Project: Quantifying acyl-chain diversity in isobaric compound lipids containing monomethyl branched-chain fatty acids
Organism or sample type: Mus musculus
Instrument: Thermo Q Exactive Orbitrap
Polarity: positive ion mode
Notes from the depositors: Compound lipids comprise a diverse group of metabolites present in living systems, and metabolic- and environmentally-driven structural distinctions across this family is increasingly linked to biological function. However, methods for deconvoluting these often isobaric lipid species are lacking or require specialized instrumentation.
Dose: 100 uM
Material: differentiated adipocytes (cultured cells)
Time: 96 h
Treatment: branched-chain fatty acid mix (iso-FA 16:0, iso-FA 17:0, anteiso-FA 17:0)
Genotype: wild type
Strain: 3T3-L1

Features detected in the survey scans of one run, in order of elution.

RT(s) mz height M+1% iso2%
185 732.547 4.0e5 40 -
185 616.772 3.9e5 - -
185 821.082 3.9e5 - -
185 654.420 3.9e5 40 -
185 684.483 3.6e5 - -
185 799.069 3.5e5 - -
185 893.627 3.5e5 - -
185 567.740 3.2e5 108 -
185 670.142 3.1e5 - -
185 872.116 3.1e5 - -
185 621.110 2.7e5 118 -
185 655.133 2.6e5 - -
185 606.435 2.4e5 85 -
186 849.601 2.5e5 - -
186 601.763 3.6e5 109 -
186 432.250 2.8e5 26 -
187 916.142 2.7e5 - -
187 645.465 5.3e5 - -
187 747.533 5.1e5 82 -
187 820.578 3.9e5 - -
187 798.567 3.9e5 49 -
187 669.808 3.1e5 - -
187 718.841 3.0e5 - -
187 553.399 2.3e5 - -
188 655.467 2.4e5 - -
188 697.001 4.3e5 47 -
188 623.452 3.8e5 67 -
189 850.103 2.5e5 - -
189 776.551 2.3e5 91 -
189 674.484 3.9e5 - -
189 725.520 3.6e5 - -
189 572.416 3.5e5 24 -
190 290.268 2.1e5 - -
190 726.022 3.0e5 46 -
190 674.988 3.0e5 - -
194 652.473 2.2e5 32 -
195 732.553 1.5e6 42 -
195 822.754 2.4e5 53 -
195 848.770 2.4e5 60 -
195 820.738 2.2e5 - -
196 601.439 2.2e5 - -
196 703.508 2.2e5 81 -
196 452.321 2.3e5 - -
198 732.554 5.7e5 46 -
198 760.585 4.1e5 54 -
198 758.569 2.8e5 - -
209 279.093 4.0e5 19 -
215 388.212 3.0e5 23 -
242 267.172 3.3e5 - -
246 332.331 6.6e5 25 -
294 544.340 6.0e5 - -
297 291.253 2.1e5 - -
306 520.340 3.6e5 29 6
329 298.274 4.4e5 20 -
330 343.332 5.0e5 - -
330 280.263 4.8e5 - -
331 330.336 8.7e5 - -
336 508.340 1.1e6 27 5
337 530.288 2.3e5 - -
388 367.176 2.5e5 - -
388 345.194 1.2e6 - -
390 413.182 4.0e5 - -
390 346.198 2.1e5 - -
390 496.339 2.6e5 - -
392 413.266 7.2e5 - -
402 346.331 4.7e5 - -
428 522.355 1.7e6 - -
429 523.359 4.8e5 19 -
436 496.340 9.4e5 26 5
466 529.399 2.1e5 - -
470 272.258 4.7e5 - -
506 655.335 2.4e5 - -
506 684.369 2.1e5 - -
506 738.425 3.4e5 - -
507 654.331 6.4e5 - -
507 448.363 4.4e5 - -
508 638.308 3.3e5 - -
509 420.331 4.8e5 - -
509 724.410 3.3e5 46 13
509 637.305 9.0e5 - -
513 510.355 2.3e5 30 -
548 374.326 5.3e5 - -
548 332.279 8.5e5 22 3
548 346.294 7.3e5 23 3
548 353.208 2.7e5 24 -
549 241.179 7.7e5 - -
549 301.237 7.5e5 19 -
549 388.341 3.3e5 28 5
552 359.371 7.2e5 - -
555 510.355 2.5e5 - -
560 438.297 2.6e5 - -
620 848.770 2.8e5 47 -
620 820.739 2.3e5 54 -
644 375.366 3.9e5 14 -
645 374.362 1.6e6 - -
676 820.738 2.7e5 54 -
676 848.769 2.7e5 58 -
676 822.754 2.2e5 57 -
678 820.738 5.3e5 55 -
678 848.769 4.5e5 54 -
678 822.753 4.3e5 55 -
678 850.784 2.9e5 52 25
678 846.754 2.5e5 70 -
678 818.723 2.2e5 57 -
684 524.371 1.4e6 29 -
695 354.336 3.0e5 - -
698 382.440 5.5e5 - -
699 279.093 2.1e5 21 -
704 820.738 9.0e5 56 -
704 848.769 8.0e5 58 -
704 822.753 7.2e5 54 -
704 850.784 5.4e5 50 23
704 846.754 4.8e5 59 -
704 818.723 3.6e5 58 -
704 876.800 3.1e5 52 -
704 794.722 2.9e5 52 -
704 792.707 2.6e5 - -
704 874.785 2.5e5 60 -
708 546.399 2.3e5 36 7
719 482.323 3.4e5 - -
719 848.769 2.4e5 56 -
755 368.424 3.9e5 - -
757 848.769 3.1e5 54 -
757 820.738 2.8e5 52 -
757 822.753 2.6e5 44 -
757 850.784 2.4e5 55 -
759 820.738 1.4e6 56 -
759 822.752 1.2e6 52 -
759 848.768 1.2e6 60 -
759 850.783 8.3e5 49 25
759 846.753 6.8e5 58 -
759 818.722 5.4e5 55 -
759 406.252 5.2e5 - -
759 794.722 5.1e5 47 -
759 876.800 4.8e5 55 -
759 874.785 4.0e5 55 -
759 792.706 3.6e5 56 -
759 829.797 2.4e5 - -
763 343.284 2.6e5 - -
765 820.738 2.6e5 59 -
768 848.769 5.6e5 58 -
768 820.738 5.4e5 51 -
768 822.753 5.4e5 50 -
768 850.784 4.5e5 51 26
768 846.753 2.8e5 60 -
768 876.800 2.5e5 54 -
771 848.769 4.4e5 51 -
771 820.738 4.1e5 53 -
771 822.753 4.0e5 58 -
771 850.784 3.4e5 57 26
771 846.754 2.1e5 62 -
776 820.738 3.0e5 59 -
778 848.769 1.1e6 54 -
778 820.738 1.0e6 54 -
778 822.753 1.0e6 48 -
778 850.783 7.3e5 56 26
778 846.753 5.1e5 60 -
778 876.800 4.4e5 65 -
778 818.722 3.6e5 58 -
778 794.722 3.1e5 62 -
778 874.785 2.8e5 73 -
778 792.706 2.5e5 51 -
781 848.769 3.9e5 55 -
781 820.738 3.3e5 58 -
781 822.753 3.2e5 49 -
781 850.784 2.7e5 60 -
785 848.769 7.3e5 59 -
785 820.737 6.7e5 55 -
785 822.753 6.5e5 58 -
785 850.783 5.1e5 57 22
785 846.753 3.7e5 59 -
785 876.799 2.7e5 67 -
785 818.722 2.6e5 47 -
785 794.722 2.4e5 58 -
785 874.784 2.1e5 71 -
788 848.769 3.2e5 - -
788 850.784 2.9e5 59 -
788 820.737 2.9e5 - -
789 822.753 3.3e5 - -
792 820.737 1.2e6 56 -
792 848.768 1.2e6 54 -
792 822.752 1.2e6 53 -
792 850.783 9.0e5 52 24
792 846.753 6.2e5 56 -
792 876.800 5.1e5 61 -
792 818.722 4.4e5 64 -
792 794.722 4.0e5 47 -
792 874.784 3.4e5 76 -
792 878.813 2.9e5 48 23
792 792.706 2.9e5 56 -
792 829.796 2.2e5 60 -
792 834.753 2.1e5 44 -
795 848.769 4.7e5 53 -
795 820.738 4.6e5 45 -
795 822.753 3.8e5 57 -
795 850.784 3.5e5 52 29
795 846.753 2.3e5 62 -
795 876.800 2.1e5 - -
799 848.769 4.1e5 63 -
799 822.753 4.1e5 51 -
799 820.738 3.8e5 60 -
799 850.784 3.6e5 49 -
799 846.754 2.2e5 55 -
801 822.753 9.5e5 53 -
801 848.769 9.3e5 58 -
801 820.738 9.0e5 53 -
801 850.783 7.6e5 54 26
801 846.753 5.0e5 47 -
801 876.800 4.4e5 55 -
801 794.722 3.3e5 40 -
801 818.722 3.2e5 - -
801 874.784 3.0e5 55 -
801 878.814 2.3e5 49 -
802 820.738 6.5e5 52 -
802 822.753 6.5e5 52 -
802 848.769 6.5e5 58 -
802 846.754 3.1e5 63 -
802 876.800 2.9e5 59 -
802 851.787 2.6e5 - -
802 794.722 2.1e5 - -
802 818.723 2.1e5 - -
804 850.784 3.6e5 - -
804 628.194 3.6e5 57 38
804 820.738 3.5e5 54 -
804 823.756 2.2e5 - -
811 848.769 4.3e5 53 -
811 822.753 3.7e5 64 -
811 820.738 3.6e5 49 -
811 850.784 3.2e5 58 28
811 876.800 2.2e5 56 -
818 848.769 4.8e5 60 -
818 820.738 4.4e5 57 -
818 822.753 4.3e5 55 -
818 846.753 2.3e5 61 -
822 820.737 1.8e6 58 -
822 822.752 1.8e6 56 -
822 848.768 1.7e6 57 -
822 850.783 1.2e6 52 23
822 846.753 8.8e5 58 -
822 876.799 6.9e5 55 -
822 818.722 6.5e5 58 -
822 794.721 6.2e5 53 -
822 874.784 4.5e5 69 -
822 792.706 4.0e5 60 -
822 829.796 3.1e5 60 -
822 834.753 2.8e5 57 -
822 836.768 2.5e5 63 -
822 855.812 2.5e5 51 -
822 857.827 2.4e5 49 27
822 827.780 2.4e5 53 -
822 862.784 2.2e5 67 -
826 848.768 9.6e5 63 -
826 820.737 9.4e5 52 -
826 822.752 9.2e5 57 -
826 850.783 7.8e5 52 27
826 846.753 4.9e5 55 -
826 876.799 4.5e5 63 -
826 794.721 3.0e5 53 -
826 818.722 3.0e5 52 -
826 874.784 2.9e5 66 -
826 792.706 2.2e5 - -
829 385.234 2.5e5 27 -
830 408.310 4.1e5 - -
830 405.244 3.2e5 - -
831 288.921 3.0e5 - -
832 236.083 5.0e5 - -
834 848.769 5.0e5 57 -
834 822.752 4.7e5 54 -
834 820.737 4.4e5 56 -
834 850.784 4.0e5 55 -
834 876.800 2.5e5 61 -
834 846.753 2.3e5 74 -
835 363.252 4.8e5 - -
838 820.737 7.8e5 - -
838 848.769 7.7e5 - -
838 794.722 2.8e5 50 -
838 818.722 2.6e5 - -
839 820.737 8.0e5 50 -
839 848.769 7.6e5 60 -
839 822.752 7.3e5 58 -
839 850.783 5.9e5 55 27
839 846.753 3.9e5 58 -
839 876.800 3.6e5 58 -
839 818.722 2.6e5 54 -
839 874.785 2.4e5 - -
839 794.722 2.3e5 - -
839 878.814 2.3e5 51 -
842 822.753 4.8e5 51 -
842 820.737 4.6e5 55 -
842 848.769 4.2e5 58 -
842 846.753 2.5e5 57 -
845 822.753 7.7e5 51 -
845 848.768 6.9e5 56 -
845 820.737 6.9e5 58 -
845 850.783 5.8e5 51 25
845 846.753 3.2e5 65 -
845 876.799 3.1e5 62 -
845 794.721 2.4e5 54 -
845 818.722 2.4e5 59 -
847 823.756 2.8e5 76 -
849 822.753 6.1e5 - -
849 850.784 5.4e5 - -
850 820.737 5.4e5 52 -
850 823.756 3.2e5 67 -
850 846.753 2.3e5 79 -
854 848.769 8.6e5 60 -
854 821.741 4.4e5 - -
854 846.753 3.9e5 - -
854 874.784 2.7e5 71 -
854 794.721 2.5e5 63 -
854 818.722 2.4e5 70 -
854 732.551 2.2e5 - -
854 760.584 2.2e5 - -
857 850.783 1.7e6 51 25
857 846.753 1.3e6 60 -
857 818.722 9.3e5 57 -
857 876.799 9.0e5 67 -
857 794.721 8.3e5 54 -
857 874.784 6.2e5 69 -
857 792.706 5.9e5 56 -
857 829.796 4.6e5 54 -
857 796.735 4.2e5 43 -
857 834.753 4.0e5 58 -
857 836.768 4.0e5 64 -
857 827.780 3.5e5 59 -
857 855.812 3.4e5 61 -
857 857.827 3.3e5 54 24
857 862.784 2.8e5 64 -
857 808.737 2.6e5 58 -
857 864.799 2.4e5 53 -
859 822.752 4.9e5 51 -
859 820.738 4.7e5 60 -
859 846.754 2.2e5 65 -
862 820.737 9.5e5 56 -
862 848.768 9.3e5 57 -
862 822.753 9.1e5 58 -
862 850.783 6.8e5 49 -
862 846.753 4.7e5 65 -
862 876.800 3.9e5 59 -
862 818.722 3.8e5 56 -
862 794.721 3.3e5 60 -
862 874.784 2.7e5 67 -
862 792.706 2.5e5 60 -
866 822.753 1.8e6 52 -
866 820.737 1.7e6 52 -
866 848.768 1.5e6 58 -
866 850.783 1.1e6 53 28
866 846.753 7.3e5 66 -
866 818.722 6.0e5 55 -
866 876.799 5.7e5 54 -
866 794.721 5.2e5 53 -
866 874.784 4.4e5 69 -
866 792.706 4.0e5 43 -
866 829.797 3.3e5 59 -
866 878.814 3.0e5 49 19
866 836.768 2.9e5 44 30
866 834.752 2.5e5 67 -
866 796.736 2.3e5 46 -
866 857.827 2.3e5 51 21
866 855.812 2.2e5 60 -
866 827.780 2.1e5 44 -
871 822.753 1.5e6 54 -
871 820.738 1.3e6 66 -
871 848.768 1.2e6 58 -
871 850.784 9.0e5 48 28
871 846.753 6.3e5 61 -
871 876.799 4.6e5 71 -
871 874.785 3.2e5 - -
871 836.769 2.3e5 51 -
873 822.753 1.7e6 51 -
873 848.768 1.5e6 57 -
873 850.783 1.0e6 47 20
873 846.753 8.9e5 52 -
873 818.722 7.1e5 53 -
873 794.721 6.3e5 57 -
873 876.800 5.1e5 58 -
873 874.785 4.3e5 57 -
873 792.706 4.2e5 - -
873 829.796 3.4e5 50 -
873 834.753 3.1e5 48 -
873 836.768 2.8e5 49 -
873 827.781 2.3e5 - -
876 822.753 6.1e5 - -
876 820.738 5.8e5 53 -
876 851.788 2.7e5 - -
879 822.753 4.8e5 55 -
879 848.768 4.5e5 - -
879 820.737 4.1e5 71 -
879 846.753 2.4e5 - -
879 391.262 2.2e5 - -
882 822.753 7.8e5 40 30
882 820.737 7.1e5 66 -
882 848.768 6.3e5 59 -
882 850.784 5.7e5 63 21
882 846.753 3.6e5 57 -
882 876.800 2.8e5 59 -
882 818.722 2.4e5 - -
882 794.722 2.3e5 51 -
882 391.305 2.2e5 - -
883 393.289 1.6e6 - -
